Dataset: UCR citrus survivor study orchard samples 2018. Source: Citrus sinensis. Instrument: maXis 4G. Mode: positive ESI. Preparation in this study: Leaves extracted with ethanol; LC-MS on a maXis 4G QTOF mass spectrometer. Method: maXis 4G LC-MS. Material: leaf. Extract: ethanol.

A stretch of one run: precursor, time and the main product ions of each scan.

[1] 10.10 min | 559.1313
123.0727; I=1
139.0757; I=1
140.0719; I=2
178.0513; I=1
203.0729; I=1
207.0338; I=2
223.0665; I=9
224.0728; I=2
225.0630; I=2
226.0410; I=1
227.0401; I=2
259.0930; I=1
269.0023; I=2
281.0577; I=2
283.0572; I=2
297.0913; I=1
305.1302; I=1
333.2045; I=1
354.1255; I=1
355.0930; I=1
357.0661; I=1
357.1229; I=1
371.1012; I=2
371.1181; I=2
373.0952; I=6
374.1154; I=2
375.1078; I=2
385.0905; I=1
505.7687; I=1
515.2862; I=2
547.2698; I=2
556.3250; I=2
557.3030; I=2
557.3824; I=5
557.4670; I=2
559.1313; I=100

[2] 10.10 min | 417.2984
85.0290; I=5
85.0635; I=5
90.9788; I=7
95.9685; I=4
119.0830; I=10
136.0865; I=5
137.0619; I=6
177.0882; I=4
177.1233; I=4
191.1485; I=5
193.1178; I=5
211.0972; I=5
219.1351; I=5
244.1076; I=4
256.9785; I=6
275.1971; I=6
305.1766; I=5
316.0224; I=7
321.0689; I=5
323.2261; I=9
328.0555; I=5
331.0174; I=5
335.1894; I=5
344.0867; I=8
372.0379; I=5
379.2971; I=6
379.3298; I=5
383.2731; I=4
389.0852; I=13
397.3111; I=4
399.2827; I=13
404.1105; I=6
406.3204; I=5
409.7866; I=5
415.3248; I=13
417.3017; I=100

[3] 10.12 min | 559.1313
82.9425; I=2
97.0571; I=2
107.0478; I=2
121.0613; I=2
153.0525; I=2
154.1347; I=2
169.0823; I=3
174.9897; I=2
187.1370; I=2
190.9994; I=2
191.1771; I=2
197.0767; I=2
208.0345; I=3
223.0557; I=4
223.0857; I=2
225.0435; I=4
253.0804; I=2
262.1321; I=3
268.2193; I=2
287.0027; I=3
328.0355; I=2
355.0675; I=2
359.2368; I=2
373.1082; I=5
374.1006; I=4
379.1499; I=3
393.7135; I=2
505.1032; I=2
514.0979; I=2
555.1911; I=2
555.2999; I=2
556.3000; I=3
557.2874; I=7
557.3387; I=3
557.3917; I=15
559.1302; I=100

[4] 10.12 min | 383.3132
121.1389; I=4
123.0415; I=12
125.0560; I=5
129.0633; I=4
132.9625; I=7
133.1090; I=4
141.0891; I=5
145.1021; I=4
150.9658; I=4
152.0420; I=5
169.1019; I=4
173.0582; I=8
175.1428; I=6
179.0542; I=4
200.9967; I=5
201.0930; I=5
216.0737; I=4
229.0880; I=6
238.0845; I=5
245.2262; I=6
257.0692; I=10
271.0941; I=11
291.0238; I=4
293.1542; I=6
308.1567; I=5
313.1418; I=47
314.1506; I=12
332.2228; I=6
341.0912; I=6
342.1024; I=5
347.2244; I=4
366.7362; I=5
381.1208; I=4
381.2056; I=19
381.2980; I=77
383.3138; I=100

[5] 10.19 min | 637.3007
152.1237; I=6
294.2245; I=6
404.2088; I=6
419.2119; I=6
432.1926; I=9
436.8690; I=7
445.2382; I=9
446.2112; I=9
447.1888; I=11
451.6569; I=6
458.2505; I=8
460.2311; I=7
461.2215; I=7
474.2140; I=12
475.2060; I=12
476.2227; I=17
488.2092; I=6
489.2148; I=6
489.2375; I=6
503.2426; I=6
515.2526; I=9
521.2518; I=10
531.2286; I=11
535.2622; I=6
548.2261; I=6
549.2599; I=8
559.2355; I=7
560.2242; I=9
560.2635; I=7
575.2652; I=11
576.2617; I=9
591.2526; I=9
592.2559; I=8
620.3251; I=6
635.2934; I=23
637.3070; I=100

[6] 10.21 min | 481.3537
96.0896; I=4
102.1293; I=4
111.1182; I=3
123.0444; I=5
147.1181; I=4
167.0900; I=3
178.0170; I=3
187.1133; I=3
209.8884; I=2
223.0851; I=2
231.1291; I=3
243.1057; I=4
251.0255; I=4
251.0675; I=28
252.0750; I=4
253.0694; I=6
259.0934; I=7
269.0710; I=5
270.0811; I=6
333.1835; I=3
351.8644; I=3
382.1661; I=4
385.1208; I=3
418.7934; I=3
439.2918; I=4
441.1736; I=3
443.3552; I=2
447.4026; I=4
448.2560; I=3
463.3772; I=3
478.2826; I=3
478.8809; I=3
479.1779; I=2
479.2706; I=3
479.3510; I=6
481.3533; I=100

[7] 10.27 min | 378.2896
98.9995; I=3
105.0753; I=4
112.0283; I=10
112.9887; I=3
115.0774; I=3
123.1133; I=3
130.9997; I=9
143.0156; I=3
149.0101; I=3
149.0631; I=4
155.0150; I=3
199.0755; I=3
201.0885; I=5
208.1465; I=4
211.0688; I=3
215.0360; I=6
223.0501; I=6
245.1532; I=5
259.0952; I=4
267.2678; I=5
273.1205; I=4
291.1145; I=3
313.1469; I=10
321.1629; I=3
321.2705; I=3
323.2232; I=10
324.2313; I=5
325.6793; I=4
341.2393; I=15
341.3119; I=4
342.2346; I=4
342.3034; I=3
359.2432; I=22
359.3140; I=5
361.2531; I=3
378.2896; I=100

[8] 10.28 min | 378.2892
85.0997; I=6
95.0865; I=3
97.0986; I=3
112.0278; I=6
119.0846; I=4
121.1016; I=4
125.0201; I=4
130.9993; I=14
141.0916; I=6
150.0176; I=4
153.0018; I=3
173.0619; I=4
188.0726; I=3
203.1060; I=4
223.0512; I=5
224.0489; I=3
237.1540; I=3
245.1635; I=5
246.1661; I=4
259.0938; I=6
267.2677; I=3
271.1040; I=4
272.1090; I=4
303.0626; I=3
306.3091; I=3
313.1406; I=14
322.1548; I=3
323.1727; I=3
323.2287; I=4
341.2338; I=7
341.3188; I=6
359.2537; I=4
360.2478; I=3
361.2479; I=5
378.2913; I=100

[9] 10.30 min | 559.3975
83.0864; I=1
90.9763; I=1
112.0287; I=2
123.0414; I=4
131.0010; I=3
133.0998; I=1
150.0885; I=1
166.0842; I=2
181.0813; I=2
187.1505; I=1
195.0992; I=1
198.0854; I=2
225.1503; I=3
226.1608; I=1
245.1603; I=4
249.9968; I=1
259.1880; I=2
281.1710; I=4
299.1566; I=2
309.1592; I=1
309.3647; I=1
323.2262; I=3
335.2473; I=3
336.2721; I=2
341.2846; I=1
374.4154; I=1
377.8559; I=1
378.2864; I=8
378.7862; I=6
381.7966; I=1
415.2719; I=2
539.4230; I=1
557.2877; I=2
557.3399; I=2
557.4401; I=4
559.3992; I=100

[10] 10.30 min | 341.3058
79.0507; I=11
85.0861; I=11
93.0707; I=13
97.0998; I=11
99.1178; I=13
103.0743; I=11
123.0817; I=11
159.0985; I=12
175.0367; I=12
179.9604; I=15
181.0880; I=5
183.0578; I=10
186.0551; I=13
189.0364; I=7
194.0604; I=8
209.0747; I=10
237.1065; I=14
254.1051; I=12
265.0758; I=9
267.2357; I=12
269.1472; I=8
281.0760; I=8
282.0721; I=9
301.1087; I=9
322.1692; I=5
339.1433; I=20
339.1704; I=11
339.3362; I=12
341.3095; I=100

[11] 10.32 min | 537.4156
79.0579; I=11
81.0712; I=31
84.9887; I=12
93.0679; I=9
95.0835; I=15
111.0860; I=11
133.0983; I=13
133.9807; I=9
149.1382; I=10
191.1089; I=13
199.0363; I=14
210.1375; I=11
229.0869; I=14
241.1840; I=10
256.2646; I=23
259.1904; I=100
260.1945; I=27
261.2099; I=16
267.0025; I=10
281.0805; I=21
284.2932; I=19
305.1353; I=10
308.1710; I=10
311.2790; I=16
317.2462; I=18
320.8806; I=11
335.2606; I=17
336.2647; I=17
446.3627; I=12
496.2902; I=32
497.3017; I=31
500.3607; I=12
519.4160; I=35
520.4133; I=25
535.2683; I=16
537.4158; I=18

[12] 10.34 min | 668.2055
229.0886; I=6
381.1541; I=4
452.1041; I=4
463.0951; I=5
479.1277; I=8
480.1211; I=9
492.1012; I=14
493.1071; I=7
493.1399; I=9
494.0989; I=18
494.1533; I=71
495.1541; I=15
495.2326; I=4
496.1521; I=35
496.2524; I=5
497.1596; I=9
506.1146; I=37
507.1231; I=8
508.1163; I=14
509.1192; I=9
521.1312; I=13
522.1259; I=6
523.1331; I=7
524.1511; I=6
538.1839; I=5
539.1691; I=4
568.1725; I=4
577.2634; I=4
594.1699; I=100
595.1704; I=35
596.1696; I=62
596.2593; I=5
597.1740; I=22
664.4954; I=4
665.4370; I=7
668.2083; I=42

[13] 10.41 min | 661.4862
91.0506; I=1
133.1023; I=1
177.0504; I=2
207.1066; I=2
210.0595; I=2
237.0141; I=2
237.1495; I=3
253.1103; I=1
270.9773; I=2
280.0182; I=1
303.0627; I=2
306.1158; I=2
307.1636; I=2
307.2032; I=1
322.9499; I=1
329.1572; I=1
331.2614; I=1
363.2242; I=2
403.1774; I=1
403.2482; I=1
404.1938; I=1
405.3360; I=1
417.2193; I=2
417.2979; I=2
421.2994; I=2
422.3097; I=2
431.3143; I=6
522.1602; I=1
544.1964; I=1
549.5468; I=1
603.4487; I=2
643.5851; I=1
658.2687; I=3
659.3618; I=1
659.4684; I=2
661.4846; I=100

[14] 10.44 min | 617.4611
93.0694; I=2
135.1163; I=1
139.0331; I=1
181.0833; I=1
189.0944; I=2
209.0786; I=1
209.1231; I=2
211.1316; I=1
249.1486; I=2
267.1201; I=1
271.1163; I=1
272.0667; I=1
281.0699; I=1
285.0752; I=1
298.0850; I=1
299.1518; I=2
313.1588; I=1
315.2634; I=1
350.1850; I=2
384.1777; I=1
389.1986; I=2
393.1475; I=1
432.2847; I=1
436.8370; I=1
464.3691; I=1
492.3080; I=1
501.3191; I=1
505.2192; I=1
526.2610; I=2
553.1298; I=1
573.2761; I=1
578.2594; I=1
579.0280; I=1
614.4971; I=3
615.2488; I=3
617.4602; I=100

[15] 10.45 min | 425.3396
91.0543; I=4
107.0838; I=4
117.0671; I=5
121.1004; I=10
125.1006; I=4
149.1356; I=9
159.1143; I=5
165.0925; I=5
171.1178; I=5
173.1315; I=9
177.0925; I=5
181.0859; I=5
184.1328; I=4
187.1462; I=5
189.1635; I=8
191.1012; I=4
191.1815; I=6
193.0893; I=4
195.0727; I=5
199.1490; I=5
205.1982; I=5
217.2008; I=7
229.1943; I=7
242.2039; I=4
266.1105; I=4
293.1403; I=4
295.1500; I=6
351.1861; I=5
372.1206; I=5
391.3344; I=5
406.3608; I=5
410.3542; I=4
423.2073; I=9
423.3254; I=70
423.3644; I=24
425.3397; I=100

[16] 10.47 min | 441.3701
80.0554; I=39
85.0633; I=76
95.0861; I=37
109.1017; I=59
111.0801; I=44
121.0980; I=43
124.9508; I=37
125.0249; I=43
135.1158; I=65
137.0981; I=39
147.1163; I=53
164.0798; I=37
173.1361; I=47
180.9851; I=41
189.1616; I=44
191.1876; I=41
199.1444; I=41
203.1753; I=51
215.1780; I=47
219.2178; I=41
243.2158; I=45
245.2319; I=37
249.1076; I=44
259.0937; I=100
273.2230; I=45
279.2408; I=58
296.2484; I=58
307.3599; I=49
314.2611; I=44
323.1344; I=46
356.1453; I=38
423.3491; I=43
425.3648; I=44
427.3679; I=52
439.2354; I=45
439.3493; I=90

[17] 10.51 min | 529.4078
82.0200; I=1
89.0580; I=1
123.0424; I=1
127.9666; I=1
133.1009; I=1
142.0548; I=1
143.0102; I=1
143.1045; I=1
181.0779; I=1
183.1358; I=1
195.1006; I=1
197.0771; I=1
243.0690; I=1
255.0658; I=1
264.1367; I=1
269.0907; I=1
270.0800; I=2
285.1235; I=1
289.1222; I=1
311.3036; I=1
332.1421; I=1
359.3594; I=1
361.2314; I=1
394.1206; I=1
399.8366; I=1
403.3421; I=1
413.2664; I=1
415.3436; I=1
427.1930; I=1
475.5070; I=1
485.2811; I=1
509.4231; I=1
526.2665; I=2
526.3341; I=1
527.2506; I=2
529.4086; I=100

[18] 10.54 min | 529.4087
125.0210; I=16
195.0710; I=9
237.1180; I=9
252.0683; I=7
311.1567; I=7
313.1567; I=10
318.0342; I=10
339.2950; I=20
347.0639; I=10
363.2556; I=10
369.2177; I=6
370.1047; I=11
377.3267; I=11
409.2114; I=6
451.3449; I=9
457.4810; I=16
468.0731; I=6
469.2023; I=9
471.1284; I=7
473.3280; I=6
475.4212; I=6
481.1786; I=11
485.1407; I=7
489.1429; I=9
493.4913; I=9
494.4543; I=8
495.9170; I=6
499.3799; I=11
502.2961; I=7
505.1307; I=8
509.3977; I=8
526.4552; I=9
526.6606; I=11
526.9811; I=7
527.3603; I=14
529.4081; I=100

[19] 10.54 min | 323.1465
121.0625; I=11
128.0612; I=23
139.1446; I=9
167.9872; I=13
179.0813; I=10
183.0784; I=14
185.0725; I=10
187.0749; I=10
191.0406; I=8
193.0804; I=8
201.1657; I=8
203.0332; I=20
210.8849; I=10
211.0821; I=8
224.8757; I=14
225.1026; I=12
239.0709; I=33
241.0489; I=8
241.0834; I=8
243.8790; I=15
244.0784; I=9
253.0808; I=9
261.8956; I=21
271.0957; I=19
281.0755; I=42
281.1216; I=16
282.1005; I=12
282.1347; I=9
283.0889; I=11
285.1169; I=26
295.1299; I=12
299.0874; I=12
305.0586; I=11
321.1590; I=17
321.2109; I=8
323.1477; I=100

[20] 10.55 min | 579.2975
90.9581; I=5
234.0843; I=6
251.1261; I=5
349.1383; I=23
365.1731; I=6
378.1871; I=7
393.2092; I=11
407.2190; I=8
418.2150; I=7
419.2030; I=5
421.2432; I=12
431.1867; I=9
432.2057; I=6
432.2353; I=6
433.1781; I=6
433.2307; I=5
435.2177; I=7
445.2012; I=12
448.2155; I=6
459.2079; I=10
460.2407; I=5
461.2319; I=6
462.2381; I=8
522.2885; I=5
523.3082; I=5
533.2410; I=7
534.2533; I=11
534.3085; I=7
551.2689; I=5
552.2911; I=5
561.2818; I=43
562.3042; I=12
564.3013; I=6
577.3015; I=5
577.4609; I=6
579.3007; I=100

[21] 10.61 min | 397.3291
81.0698; I=9
118.0732; I=5
121.0675; I=4
123.0417; I=6
151.1104; I=4
181.1233; I=8
184.8922; I=3
211.0793; I=3
213.1614; I=4
216.0266; I=4
227.1815; I=4
233.1796; I=4
235.0983; I=4
241.1506; I=5
255.2113; I=5
259.0942; I=3
267.1190; I=5
302.8051; I=4
307.0954; I=5
311.2165; I=3
311.2516; I=5
311.7363; I=6
327.1496; I=6
334.1818; I=3
349.0534; I=4
371.1890; I=5
372.2026; I=7
373.2213; I=5
378.2224; I=4
379.3496; I=3
380.3567; I=4
386.1015; I=6
395.1232; I=4
395.2200; I=6
395.3320; I=6
397.3318; I=100

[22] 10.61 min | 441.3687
81.0703; I=13
83.0822; I=9
95.0894; I=18
107.0867; I=9
125.0920; I=10
133.1055; I=10
135.1213; I=12
137.0527; I=9
163.1163; I=13
163.1473; I=15
165.0909; I=12
177.1623; I=9
180.1484; I=9
185.1347; I=9
187.0433; I=9
187.1497; I=10
191.1776; I=21
197.0772; I=10
215.1807; I=14
219.2190; I=11
257.1900; I=11
269.0119; I=11
277.1295; I=9
295.1231; I=11
320.2772; I=9
396.6887; I=9
403.2000; I=11
413.1125; I=9
423.3577; I=10
423.3949; I=13
439.2186; I=19
439.2514; I=31
439.2969; I=10
439.3451; I=29
439.3908; I=14
441.3735; I=100

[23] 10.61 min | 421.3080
79.0548; I=6
89.0593; I=4
93.0699; I=4
113.0580; I=4
123.0808; I=4
151.1497; I=9
162.9852; I=4
166.0542; I=5
172.1291; I=5
185.1280; I=5
191.0697; I=5
200.1593; I=4
205.1962; I=6
210.9297; I=4
213.1620; I=4
224.1537; I=5
239.0665; I=4
257.1867; I=5
276.2096; I=4
286.2172; I=5
290.3022; I=4
295.1161; I=4
299.2361; I=5
301.0691; I=6
323.1736; I=5
335.2061; I=4
347.0707; I=7
349.2744; I=4
361.1563; I=5
363.2737; I=4
369.9005; I=5
389.0858; I=14
390.0950; I=5
401.0677; I=4
419.1323; I=15
421.3076; I=100

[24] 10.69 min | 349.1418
105.0698; I=6
127.1466; I=10
128.0600; I=7
143.0728; I=7
156.9795; I=7
159.1203; I=11
173.0241; I=7
210.9991; I=5
217.1917; I=7
227.0753; I=17
229.0673; I=8
229.9811; I=6
235.0952; I=5
244.8436; I=5
263.1453; I=5
287.1267; I=7
293.1372; I=6
293.2180; I=7
309.1274; I=5
316.2354; I=7
332.8492; I=4
349.1434; I=100

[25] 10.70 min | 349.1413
127.0548; I=10
133.0940; I=7
167.0099; I=5
173.1741; I=9
179.1026; I=9
201.1604; I=9
208.0701; I=7
221.0178; I=7
221.0810; I=11
227.0790; I=9
235.0892; I=11
249.0966; I=9
251.1212; I=9
272.8919; I=11
289.1466; I=7
300.3606; I=9
333.2067; I=12
347.2360; I=11
349.1440; I=100

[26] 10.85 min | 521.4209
97.0984; I=15
107.0881; I=21
138.0588; I=15
139.0627; I=13
159.1182; I=12
167.1449; I=21
181.0863; I=19
210.0482; I=18
211.0734; I=16
253.0624; I=14
258.0234; I=17
259.1619; I=15
265.0862; I=23
266.0604; I=14
267.0965; I=13
269.1717; I=12
279.1083; I=12
279.1986; I=18
317.7732; I=18
323.1417; I=22
329.2542; I=15
330.1615; I=13
371.3419; I=17
421.8507; I=15
450.1508; I=26
463.3460; I=18
474.9158; I=13
475.2729; I=13
479.3214; I=24
485.4138; I=13
487.3887; I=18
505.4112; I=13
519.2929; I=19
519.3563; I=23
519.4329; I=42
521.4265; I=100

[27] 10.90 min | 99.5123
78.9973; I=12
87.8784; I=11
88.0036; I=63
88.1203; I=11
97.0096; I=100

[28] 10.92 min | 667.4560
79.0531; I=1
107.9671; I=1
119.0847; I=1
121.0618; I=2
137.0652; I=1
183.0777; I=1
239.1233; I=1
243.1745; I=2
251.1254; I=2
282.0874; I=1
293.1712; I=1
295.1466; I=1
333.2043; I=12
334.2046; I=5
335.2536; I=1
336.2739; I=1
345.2491; I=3
349.1496; I=2
367.1758; I=2
373.2403; I=2
389.2306; I=11
390.2352; I=3
397.1457; I=1
409.2122; I=2
421.3098; I=1
439.2513; I=2
441.1212; I=2
581.3948; I=2
651.4714; I=2
660.2795; I=1
664.4590; I=2
665.2791; I=2
665.3251; I=5
665.4378; I=4
665.4952; I=6
667.4552; I=100

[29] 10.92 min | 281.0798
97.1023; I=12
111.0823; I=18
121.1036; I=32
125.0158; I=9
149.1335; I=16
161.1318; I=19
163.1448; I=19
173.0074; I=12
184.1738; I=9
212.2037; I=12
216.9988; I=13
217.8624; I=12
223.1996; I=6
248.2476; I=10
249.9353; I=11
261.8985; I=10
265.2459; I=11
279.0927; I=15
279.1650; I=14
281.0773; I=100

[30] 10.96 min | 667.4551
182.0107; I=4
190.1636; I=4
229.0823; I=4
249.0847; I=3
279.8711; I=3
281.0947; I=4
325.9312; I=3
332.8505; I=6
333.2037; I=6
334.2155; I=4
335.2221; I=5
345.2433; I=4
349.1516; I=4
353.2262; I=4
358.3134; I=3
365.1465; I=3
365.7981; I=3
389.1691; I=3
389.2305; I=12
390.2349; I=5
391.2159; I=5
394.2051; I=3
397.2084; I=3
428.8830; I=4
445.2120; I=6
465.3128; I=3
518.2811; I=4
520.1542; I=3
532.1289; I=4
543.4000; I=5
609.4590; I=4
620.1797; I=9
621.1850; I=4
664.4688; I=4
665.3049; I=5
667.4521; I=100

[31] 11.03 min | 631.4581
81.0682; I=9
109.1003; I=9
125.0592; I=7
137.0602; I=86
138.0606; I=12
147.1187; I=8
175.1105; I=8
191.0001; I=8
207.0309; I=17
223.0647; I=20
225.0452; I=20
231.1747; I=29
249.1845; I=16
277.1811; I=83
278.1846; I=18
281.0493; I=9
285.0116; I=21
286.0127; I=11
287.0072; I=8
299.0644; I=11
301.0660; I=8
337.2768; I=56
338.2753; I=9
351.2179; I=38
355.0711; I=21
356.0757; I=11
357.0693; I=14
358.0662; I=8
371.1023; I=54
372.1042; I=14
373.0997; I=13
445.1202; I=13
446.1257; I=12
613.4453; I=86
614.4487; I=34
631.4586; I=100

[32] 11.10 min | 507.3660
81.0676; I=4
109.0675; I=3
110.1066; I=4
123.1174; I=3
154.9867; I=4
155.0988; I=5
179.0809; I=3
183.0479; I=4
187.0037; I=3
195.1042; I=5
209.0800; I=4
215.1694; I=3
228.2364; I=3
229.0859; I=12
230.0962; I=7
242.0730; I=3
251.0646; I=4
253.1248; I=3
281.0818; I=14
281.1497; I=4
293.1025; I=3
295.1492; I=4
299.0910; I=5
319.1558; I=3
326.1588; I=3
348.1834; I=3
351.1870; I=3
414.2124; I=4
417.2698; I=4
422.2122; I=6
426.0452; I=3
450.2421; I=3
451.0006; I=3
499.8477; I=4
505.4712; I=3
507.3662; I=100

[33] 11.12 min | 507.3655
109.0959; I=9
111.0789; I=10
123.1204; I=10
155.8795; I=8
156.9855; I=9
183.0421; I=10
189.0891; I=8
193.0208; I=9
195.0963; I=9
209.0796; I=9
210.7774; I=11
212.0989; I=9
229.0752; I=11
230.0935; I=15
239.2398; I=11
251.0724; I=26
251.1266; I=9
281.0771; I=70
285.1100; I=8
285.1464; I=9
299.0931; I=13
300.0865; I=9
345.1513; I=12
363.9071; I=9
414.2077; I=9
420.8033; I=11
442.2399; I=9
447.3527; I=11
485.2277; I=12
494.2403; I=10
504.4196; I=17
505.2765; I=13
505.3134; I=11
505.3484; I=9
505.3948; I=25
507.3634; I=100

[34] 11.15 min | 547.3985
119.9533; I=4
150.0030; I=3
165.0502; I=3
179.1009; I=3
182.0553; I=3
196.9931; I=3
209.0830; I=4
211.1319; I=3
214.1506; I=4
229.0846; I=4
231.0853; I=3
233.1063; I=3
268.1691; I=3
287.1871; I=3
296.3257; I=3
298.3436; I=3
310.1622; I=3
349.1481; I=3
381.2194; I=3
403.3212; I=5
404.3178; I=4
421.3302; I=49
422.3318; I=20
423.3340; I=3
429.3694; I=5
455.3838; I=3
463.2324; I=3
485.4793; I=3
501.3206; I=3
522.2766; I=3
525.2590; I=3
544.3083; I=5
545.2864; I=3
545.3896; I=4
545.4521; I=8
547.3972; I=100

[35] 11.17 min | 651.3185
223.1236; I=4
336.0144; I=3
405.2004; I=5
406.2207; I=4
407.2186; I=9
421.2419; I=11
422.2368; I=4
430.2238; I=3
442.2145; I=4
444.2241; I=8
457.2196; I=4
457.2525; I=3
458.2054; I=4
458.2499; I=4
461.2281; I=9
462.1993; I=6
472.2247; I=10
473.2342; I=6
476.2651; I=3
485.2297; I=6
486.2357; I=6
489.2356; I=3
503.2433; I=3
504.2434; I=7
531.2360; I=7
559.2730; I=61
560.2730; I=18
561.2960; I=4
562.2838; I=4
579.3093; I=7
587.2698; I=12
588.2570; I=3
633.3065; I=31
634.3159; I=17
649.4919; I=4
651.3216; I=100

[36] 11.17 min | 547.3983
97.0623; I=6
119.0851; I=5
123.0408; I=6
123.1178; I=5
160.0301; I=5
167.9944; I=4
170.1098; I=4
180.1793; I=4
197.0814; I=6
200.0456; I=6
203.0471; I=6
213.8760; I=4
219.0548; I=4
225.1099; I=4
230.0899; I=5
264.8978; I=4
274.1764; I=4
286.0468; I=6
289.0852; I=5
295.1523; I=8
310.1989; I=6
327.2857; I=6
355.2347; I=4
373.2876; I=5
386.0537; I=5
399.7674; I=6
403.3216; I=9
421.3317; I=55
422.3357; I=24
442.6664; I=8
473.4009; I=6
501.9366; I=5
545.2971; I=10
545.3956; I=6
545.4528; I=8
547.3934; I=100

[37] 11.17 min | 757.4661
81.0707; I=6
123.0779; I=7
137.0589; I=37
137.0956; I=7
138.0627; I=5
147.1186; I=4
151.0752; I=7
175.1148; I=5
180.1139; I=7
197.1424; I=5
203.1498; I=4
203.1794; I=7
211.0748; I=5
213.1656; I=8
219.0684; I=4
221.1866; I=4
249.1869; I=12
273.2096; I=4
277.1782; I=28
278.1797; I=6
281.0800; I=5
289.0286; I=5
335.2572; I=5
337.2708; I=5
560.5134; I=4
613.4468; I=100
614.4496; I=68
615.4573; I=14
631.4580; I=15
632.4624; I=6
633.4641; I=5
648.4050; I=5
753.5453; I=5
754.5154; I=5
754.5708; I=8
755.3600; I=5

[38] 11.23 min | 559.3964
105.0732; I=1
123.0861; I=2
135.1180; I=2
147.1188; I=2
159.1180; I=2
161.0973; I=2
168.0773; I=2
195.0595; I=2
223.0550; I=1
223.1297; I=9
225.1500; I=2
253.1552; I=1
257.1857; I=2
261.1790; I=2
271.1126; I=3
277.2042; I=1
279.1580; I=2
282.0660; I=2
307.1407; I=1
311.2561; I=2
327.2026; I=2
359.1715; I=2
360.2591; I=2
364.2296; I=2
403.3539; I=2
420.3736; I=2
421.6869; I=2
427.2505; I=2
477.3010; I=3
477.7642; I=2
483.2531; I=1
527.8399; I=2
539.4055; I=3
557.2797; I=2
557.4420; I=15
559.3962; I=100

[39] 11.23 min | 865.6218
123.0332; I=1
127.0784; I=2
153.0483; I=1
165.0907; I=2
174.1415; I=2
192.0718; I=2
197.0545; I=2
200.0306; I=2
233.1500; I=1
238.2517; I=2
275.2058; I=2
299.0457; I=2
317.1924; I=1
329.1401; I=2
451.2188; I=1
489.1215; I=1
489.1548; I=1
515.0154; I=2
533.0507; I=2
557.3046; I=2
574.1559; I=2
601.4738; I=1
621.2922; I=3
621.3267; I=3
622.2670; I=2
622.3317; I=2
642.4984; I=2
643.2877; I=9
644.3134; I=1
677.2174; I=2
699.1931; I=2
798.5653; I=2
822.5129; I=2
862.6872; I=2
863.4971; I=2
865.6210; I=100

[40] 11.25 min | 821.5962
95.0874; I=1
99.1147; I=1
148.9681; I=1
158.9904; I=1
164.0399; I=1
176.9814; I=1
197.0767; I=1
225.1024; I=1
307.1284; I=1
313.1266; I=1
323.1484; I=1
333.2057; I=1
340.0573; I=1
341.3023; I=1
354.3636; I=1
361.3300; I=1
366.1189; I=1
376.2802; I=1
482.3680; I=1
483.3415; I=3
484.3482; I=2
485.3632; I=11
486.3616; I=1
503.3387; I=1
518.3576; I=1
560.1885; I=1
567.3043; I=1
575.5048; I=1
586.7751; I=1
621.3332; I=1
659.7766; I=1
763.5038; I=1
817.5341; I=1
819.5742; I=3
819.6290; I=2
821.5960; I=100
